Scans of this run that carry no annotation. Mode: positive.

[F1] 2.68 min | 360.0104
301.0738 45
305.1583 100
335.0513 25
353.0592 14

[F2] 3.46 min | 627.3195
477.9975 6
542.0061 6
560.0278 5
569.3172 8
623.0280 4
624.0340 69
625.0349 12
627.3201 100

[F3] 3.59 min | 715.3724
657.3575 5
715.3715 100

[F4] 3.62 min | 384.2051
161.0588 10
251.0803 13
381.6974 15
382.2010 14
384.2053 100

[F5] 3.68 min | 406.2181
89.0611 9
133.0855 9
207.0547 5
233.0729 5
246.1872 12
321.1242 5
403.2117 15
403.7064 13
404.2128 6
406.2172 100

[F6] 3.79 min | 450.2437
89.0625 5
133.0886 6
177.1131 5
218.1006 4
233.0683 5
240.1109 4
251.0789 3
284.1449 4
425.2169 4
425.7283 4
447.2390 21
447.7360 14
448.2308 6
450.2433 100

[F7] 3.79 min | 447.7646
89.0605 67
133.0883 100
177.1201 58
218.1039 82
251.0779 57
277.0954 61

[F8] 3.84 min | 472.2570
89.0603 4
133.0869 5
196.0847 5
251.0812 4
277.1014 4
447.2397 5
469.2466 17
469.7511 17
470.2483 9
472.2572 100

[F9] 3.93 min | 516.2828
89.0582 2
133.0854 4
144.0812 2
491.2599 3
513.2745 14
513.7796 12
514.2783 4
516.2823 100

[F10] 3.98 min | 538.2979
89.0582 3
133.0870 3
535.2889 8
535.7753 3
538.2960 100

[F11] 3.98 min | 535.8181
89.0601 100
103.0378 46
133.0873 89
144.0763 86
177.1157 32

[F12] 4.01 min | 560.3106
89.0611 2
133.0867 4
144.0760 3
177.1131 2
277.0958 1
557.3024 8
557.8054 7
558.3012 3
560.3093 100

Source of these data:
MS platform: impact
This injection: run type: blank; method: C18 RP-UHPLC, Bruker Maxis Impact, positive mode LC-MS/MS
Tags: GNPS, Metabolomics, mus musculus
MassIVE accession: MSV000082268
